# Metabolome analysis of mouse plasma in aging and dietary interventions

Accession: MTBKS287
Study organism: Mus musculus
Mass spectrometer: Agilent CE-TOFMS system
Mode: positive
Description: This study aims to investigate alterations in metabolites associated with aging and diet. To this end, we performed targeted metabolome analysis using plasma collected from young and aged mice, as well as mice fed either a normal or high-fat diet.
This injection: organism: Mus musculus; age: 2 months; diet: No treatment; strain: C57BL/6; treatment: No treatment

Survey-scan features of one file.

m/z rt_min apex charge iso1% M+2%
66.015 12.73 8.7e3 - - -
66.352 12.73 6.6e3 - - -
66.912 12.73 3.5e3 - - -
377.330 12.73 2.7e3 - - -
83.150 12.73 2.4e3 - - -
67.181 12.74 3.2e3 - - -
66.795 12.75 3.6e3 - - -
64.859 12.75 2.2e3 - - -
66.024 12.77 8.5e3 - - -
369.296 12.77 3.8e3 - - -
118.062 12.77 2.9e3 - - -
385.292 12.77 2.6e3 - - -
153.031 12.78 6.8e3 - - -
117.010 12.79 2.7e3 - - -
67.271 12.79 2.6e3 - - -
67.399 12.79 2.4e3 - - -
135.024 12.80 3.3e3 - - -
66.390 12.85 5.9e3 - - -
210.137 12.88 9.4e3 - - -
77.047 12.88 5.0e3 - - -
97.172 12.88 4.9e3 - - -
83.150 12.88 2.7e3 - - -
162.991 12.90 3.7e3 - - -
135.024 12.91 3.4e3 - - -
152.130 12.95 3.3e3 - - -
66.969 12.95 3.2e3 - - -
68.068 12.95 2.6e3 - - -
66.254 12.96 7.5e3 - - -
377.330 12.97 2.7e3 - - -
165.063 12.99 8.0e3 - - -
162.996 12.99 3.2e3 - - -
67.323 12.99 2.6e3 - - -
151.094 13.01 5.0e3 - - -
377.323 13.03 2.9e3 - - -
153.031 13.05 7.0e3 - - -
66.531 13.08 4.9e3 - - -
197.224 13.08 2.4e3 - - -
267.229 13.10 2.4e3 - - -
66.564 13.13 4.7e3 - - -
377.330 13.13 3.2e3 - - -
107.069 13.15 3.9e3 - - -
67.267 13.15 2.8e3 - - -
68.076 13.15 2.6e3 - - -
66.587 13.16 4.7e3 - - -
369.296 13.16 3.9e3 - - -
64.016 13.18 2.7e3 - - -
135.028 13.19 3.6e3 - - -
66.432 13.20 5.8e3 - - -
68.016 13.20 4.5e3 - - -
457.354 13.27 2.6e3 - - -
165.015 13.27 2.5e3 - - -
164.985 13.27 2.4e3 - - -
137.032 13.27 2.4e3 - - -
97.212 13.30 2.3e3 - - -
161.054 13.31 4.1e3 - - -
138.582 13.33 4.2e3 - - -
97.173 13.33 3.6e3 - - -
66.865 13.34 3.7e3 - - -
66.955 13.34 3.2e3 - - -
67.276 13.34 2.7e3 - - -
66.889 13.36 3.5e3 - - -
457.354 13.36 2.8e3 - - -
197.224 13.37 2.5e3 - - -
153.032 13.39 6.8e3 - - -
67.186 13.39 3.0e3 - - -
223.103 13.40 2.2e3 - - -
369.296 13.41 4.4e3 - - -
93.050 13.43 4.6e3 - - -
165.059 13.44 7.5e3 1 20 -
135.028 13.44 3.3e3 - - -
251.080 13.44 2.2e3 - - -
66.230 13.45 8.6e3 - - -
153.035 13.45 7.1e3 - - -
116.986 13.45 5.1e3 - - -
64.020 13.45 2.9e3 - - -
87.080 13.46 3.0e3 - - -
67.214 13.47 2.9e3 - - -
97.203 13.48 2.3e3 - - -
66.343 13.53 6.5e3 - - -
165.063 13.54 7.5e3 - - -
135.024 13.54 4.1e3 - - -
153.031 13.55 7.2e3 - - -
152.586 13.55 2.4e3 - - -
182.033 13.56 3.4e3 - - -
66.663 13.57 4.2e3 - - -
161.059 13.57 3.9e3 - - -
66.941 13.57 3.2e3 - - -
107.073 13.58 3.3e3 - - -
68.020 13.63 4.3e3 - - -
66.917 13.63 3.3e3 - - -
64.980 13.63 2.4e3 - - -
144.140 13.64 6.3e3 - - -
64.017 13.64 2.8e3 - - -
165.059 13.65 6.5e3 - - -
97.172 13.65 3.5e3 - - -
66.254 13.66 7.6e3 - - -
425.213 13.66 7.1e3 - - -
68.997 13.66 5.8e3 - - -
457.346 13.66 2.8e3 1 33 -
164.985 13.66 2.5e3 - - -
137.032 13.66 2.4e3 - - -
65.968 13.67 9.0e3 - - -
66.672 13.70 4.3e3 - - -
117.006 13.70 2.7e3 - - -
130.158 13.73 4.7e3 - - -
87.080 13.73 3.3e3 - - -
93.054 13.74 4.4e3 - - -
67.026 13.74 3.1e3 - - -
66.950 13.75 3.1e3 - - -
457.347 13.75 2.5e3 - - -
55.037 13.76 1.0e4 - - -
369.302 13.77 4.4e3 - - -
310.170 13.78 2.6e3 - - -
154.059 13.80 2.3e3 - - -
135.028 13.81 3.4e3 - - -
83.150 13.81 2.7e3 - - -
153.031 13.84 7.6e3 - - -
137.032 13.85 2.4e3 - - -
64.020 13.86 2.9e3 - - -
87.077 13.86 2.6e3 - - -
117.009 13.87 2.8e3 - - -
165.063 13.88 6.6e3 - - -
67.191 13.88 3.2e3 - - -
65.874 13.89 1.1e4 - - -
66.230 13.90 8.1e3 - - -
295.154 13.93 3.5e3 - - -
267.229 13.93 2.6e3 - - -
66.493 13.94 5.2e3 - - -
369.302 13.94 4.1e3 - - -
197.229 13.95 2.3e3 - - -
66.719 13.96 4.1e3 - - -
97.203 13.96 2.4e3 - - -
67.489 13.97 2.2e3 - - -
93.050 13.98 4.4e3 - - -
369.296 13.98 4.0e3 - - -
65.963 13.99 9.6e3 - - -
65.987 13.99 8.9e3 - - -
51.105 13.99 2.4e3 - - -
55.037 14.00 9.7e3 - - -
84.073 14.00 2.6e3 - - -
457.354 14.00 2.6e3 - - -
87.046 14.01 2.7e3 - - -
403.230 14.03 5.4e3 - - -
87.078 14.03 2.3e3 - - -
134.035 14.05 2.6e3 - - -
224.151 14.06 9.5e3 - - -
66.639 14.06 4.4e3 - - -
112.039 14.06 3.2e3 - - -
67.333 14.08 2.6e3 - - -
68.023 14.09 4.4e3 - - -
66.418 14.10 5.6e3 - - -
66.945 14.10 3.2e3 - - -
64.016 14.10 2.8e3 - - -
165.063 14.11 7.0e3 - - -
135.024 14.11 3.8e3 - - -
182.033 14.16 3.2e3 - - -
135.028 14.20 3.1e3 - - -
116.986 14.21 4.5e3 - - -
87.080 14.21 2.3e3 - - -
66.029 14.23 8.6e3 - - -
66.230 14.23 8.4e3 - - -
66.451 14.24 5.4e3 - - -
68.021 14.24 4.2e3 - - -
161.059 14.25 3.9e3 - - -
66.795 14.25 3.7e3 - - -
377.323 14.25 3.0e3 - - -
161.055 14.26 3.8e3 - - -
66.823 14.26 3.8e3 - - -
107.073 14.28 3.4e3 - - -
153.032 14.29 6.9e3 - - -
165.059 14.30 7.7e3 - - -
135.024 14.30 4.5e3 - - -
84.960 14.30 3.0e3 - - -
67.465 14.30 2.2e3 - - -
66.484 14.31 5.3e3 - - -
67.347 14.31 2.6e3 - - -
251.074 14.36 2.8e3 - - -
134.997 14.38 8.8e3 - - -
116.991 14.38 7.2e3 - - -
162.991 14.38 5.6e3 - - -
84.963 14.38 4.0e3 - - -
66.691 14.39 4.0e3 - - -
457.347 14.40 2.9e3 - - -
201.118 14.40 2.3e3 - - -
67.026 14.41 3.2e3 - - -
161.059 14.44 3.8e3 - - -
184.170 14.44 3.7e3 - - -
68.996 14.45 5.9e3 - - -
267.229 14.45 2.5e3 - - -
243.182 14.46 3.1e3 - - -
64.942 14.46 2.3e3 - - -
97.170 14.48 3.7e3 - - -
125.039 14.48 3.1e3 - - -
107.073 14.48 3.0e3 - - -
385.291 14.48 2.5e3 - - -
67.465 14.48 2.3e3 - - -
64.980 14.49 2.8e3 - - -
73.063 14.50 6.5e3 - - -
161.055 14.53 3.3e3 - - -
87.082 14.54 2.8e3 - - -
